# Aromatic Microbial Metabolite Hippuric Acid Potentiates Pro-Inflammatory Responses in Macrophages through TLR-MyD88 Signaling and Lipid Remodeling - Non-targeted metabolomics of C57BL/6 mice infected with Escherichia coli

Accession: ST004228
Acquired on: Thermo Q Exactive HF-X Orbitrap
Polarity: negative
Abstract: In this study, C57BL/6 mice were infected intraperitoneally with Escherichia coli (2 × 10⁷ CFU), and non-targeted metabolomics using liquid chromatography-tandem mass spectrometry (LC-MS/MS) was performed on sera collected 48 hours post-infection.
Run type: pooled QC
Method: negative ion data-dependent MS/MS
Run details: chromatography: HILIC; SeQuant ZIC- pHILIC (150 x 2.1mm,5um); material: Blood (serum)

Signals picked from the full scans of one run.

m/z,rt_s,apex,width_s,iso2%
87.045,566,3.1e6,57,-
225.099,566,9.2e5,9,-
283.105,566,5.4e5,9,-
258.955,566,5.1e5,9,-
104.035,567,4.9e6,4,-
219.176,567,3.5e6,5,-
195.906,567,3.0e6,6,-
171.006,567,1.0e6,3,-
142.051,568,5.6e5,15,-
300.049,568,4.8e5,9,-
545.567,569,2.9e6,10,-
74.025,569,1.5e6,7,-
235.954,569,1.3e6,9,-
409.174,569,1.1e6,10,-
195.906,570,3.1e6,10,-
408.923,570,1.6e6,9,-
137.041,570,1.1e6,4,-
192.911,570,1.1e6,40,-
108.042,570,6.3e5,8,-
196.903,570,4.3e5,40,-
224.024,571,5.4e6,5,4
138.020,571,4.4e6,9,-
143.108,571,4.3e6,4,-
115.921,571,1.6e6,16,-
124.007,571,8.3e5,8,-
91.022,572,5.6e6,12,-
93.035,572,5.5e6,10,-
219.175,572,3.7e6,8,-
131.083,572,1.8e6,3,-
248.984,572,5.2e5,8,-
101.024,573,1.3e6,12,-
103.004,574,3.9e6,11,-
270.932,574,3.6e6,7,-
96.970,574,1.6e6,16,-
118.023,574,1.2e6,3,-
260.971,574,6.9e5,9,-
136.044,574,1.4e6,6,-
768.332,574,1.1e6,10,-
78.959,574,1.0e6,6,-
138.020,575,4.4e6,4,-
143.108,575,3.8e6,7,-
84.009,575,2.6e6,25,-
174.957,575,1.8e6,17,-
274.105,577,6.4e6,8,-
137.041,577,2.9e6,11,-
88.040,577,1.1e6,12,-
203.067,577,1.0e6,8,-
231.955,577,5.7e5,10,-
237.084,577,4.1e5,10,-
205.960,578,4.4e5,14,-
185.057,578,3.8e5,8,-
91.022,579,5.5e6,8,-
133.027,579,1.0e6,12,-
156.946,579,4.5e5,67,-
274.014,579,4.0e5,10,-
73.029,580,4.4e6,16,-
101.061,580,3.8e6,14,-
99.009,580,1.7e6,10,-
229.012,580,1.4e6,9,-
175.025,580,1.1e6,9,-
91.022,580,5.3e6,3,-
196.070,580,4.9e5,11,-
303.131,580,3.7e5,7,-
195.906,581,2.6e6,4,-
216.945,581,1.3e6,9,-
157.123,582,3.5e6,14,-
193.035,582,1.0e6,5,-
143.108,583,4.0e6,25,-
219.175,584,3.9e6,23,-
105.989,584,2.8e6,20,-
195.906,584,2.6e6,3,-
96.970,584,2.5e6,15,-
268.916,584,1.3e6,8,-
93.035,585,5.4e6,4,-
91.022,585,5.4e6,3,-
138.020,585,4.4e6,20,-
115.076,585,4.0e6,23,-
89.024,585,1.4e6,8,-
253.050,585,1.3e6,9,5
168.991,585,1.2e6,8,-
273.883,585,1.1e6,38,5
328.981,585,6.0e5,9,-
117.929,586,2.0e6,19,-
246.955,586,1.7e6,8,-
161.914,586,1.2e6,14,-
294.831,586,1.1e6,18,8
118.023,586,1.0e6,3,-
261.007,586,7.3e5,10,-
103.040,586,6.7e5,10,-
156.946,586,4.2e5,9,-
217.854,586,3.8e5,25,-
129.019,587,3.3e6,7,-
216.854,587,1.7e6,24,-
101.024,587,1.2e6,4,-
272.883,587,5.7e6,39,-
91.022,587,5.3e6,5,-
195.906,587,2.5e6,15,-
145.014,587,1.5e6,3,-
350.861,587,1.1e6,24,-
118.918,587,1.0e6,52,-
117.929,588,1.9e6,9,-
161.914,588,1.2e6,3,-
172.958,589,6.5e5,33,-
193.035,590,2.3e6,12,-
233.078,590,6.2e5,8,-
157.123,591,3.6e6,5,-
239.017,591,2.3e6,4,-
101.024,592,4.8e6,4,-
121.029,592,3.0e6,7,-
115.076,594,3.8e6,8,-
239.017,594,2.9e6,7,8
84.009,594,2.7e6,24,-
91.022,594,5.3e6,9,-
150.031,594,2.9e6,6,-
247.031,594,9.9e5,10,-
200.950,594,9.3e5,8,-
244.940,595,2.4e6,8,3
174.957,595,2.1e6,20,-
161.914,595,1.3e6,13,-
76.970,595,7.0e5,15,-
105.038,595,5.9e5,9,-
101.024,596,5.9e6,6,-
96.970,596,1.8e6,5,-
229.012,596,1.2e6,15,-
78.959,596,4.2e5,4,-
140.012,597,6.4e5,3,-
193.035,598,1.5e6,5,-
117.929,599,1.5e6,4,-
171.139,599,1.1e6,7,-
179.056,600,8.9e5,3,-
172.958,600,5.2e5,7,-
96.970,600,4.3e6,3,-
138.020,600,4.1e6,8,-
105.989,600,2.3e6,10,-
78.959,600,1.2e6,5,-
195.906,602,2.2e6,4,-
140.012,602,2.0e6,5,-
481.001,603,3.1e6,12,-
84.009,603,2.8e6,8,-
482.996,603,1.4e6,13,19
199.969,603,1.2e6,4,-
194.946,603,9.1e5,3,-
278.982,603,5.5e5,5,-
333.060,603,4.0e5,8,-
133.014,604,2.9e6,3,-
174.947,604,1.2e6,4,-
352.850,604,4.1e5,6,-
121.029,605,3.0e6,17,-
274.873,605,2.1e6,6,-
93.035,606,5.1e6,18,-
425.081,606,4.1e6,12,9
87.045,606,2.9e6,5,-
129.092,606,1.9e6,40,-
179.056,607,3.4e6,7,-
254.913,607,1.5e6,23,-
239.997,607,6.7e5,13,-
236.903,607,5.4e5,23,-
157.123,608,3.5e6,10,-
199.969,608,2.8e6,10,-
197.895,608,2.3e6,10,-
178.884,608,1.6e6,10,-
578.978,608,7.4e5,10,43
198.893,608,5.0e5,10,-
115.076,608,4.0e6,14,-
219.176,608,3.8e6,12,-
174.957,608,3.1e6,15,-
296.820,608,2.2e6,23,-
292.924,608,2.0e6,10,-
76.970,608,5.4e5,22,-
412.883,608,4.6e5,16,-
138.020,609,4.3e6,10,-
143.108,609,3.9e6,10,-
176.936,609,3.8e6,14,-
334.880,609,1.1e6,17,-
179.056,611,1.9e6,4,-
414.846,611,1.5e6,12,4
512.823,611,7.0e5,10,-
314.906,611,6.9e5,21,-
89.024,612,2.6e6,5,-
84.009,613,2.7e6,5,-
216.928,613,9.2e5,34,-
71.014,613,5.5e5,6,-
105.056,613,4.1e5,414,-
275.022,614,1.2e6,6,-
138.020,614,4.4e6,21,-
219.175,614,3.9e6,41,-
89.024,614,2.7e6,7,-
232.940,614,2.1e6,10,-
230.991,614,7.7e5,9,-
331.948,614,7.2e5,5,-
132.569,614,5.1e5,7,-
133.462,614,5.0e5,7,-
115.921,614,4.9e5,11,-
91.022,615,5.6e6,12,-
101.061,615,4.2e6,22,-
115.076,615,4.0e6,10,-
157.123,615,3.5e6,6,-
121.029,615,3.1e6,21,-
133.027,615,5.0e5,7,-
133.017,616,1.2e6,6,-
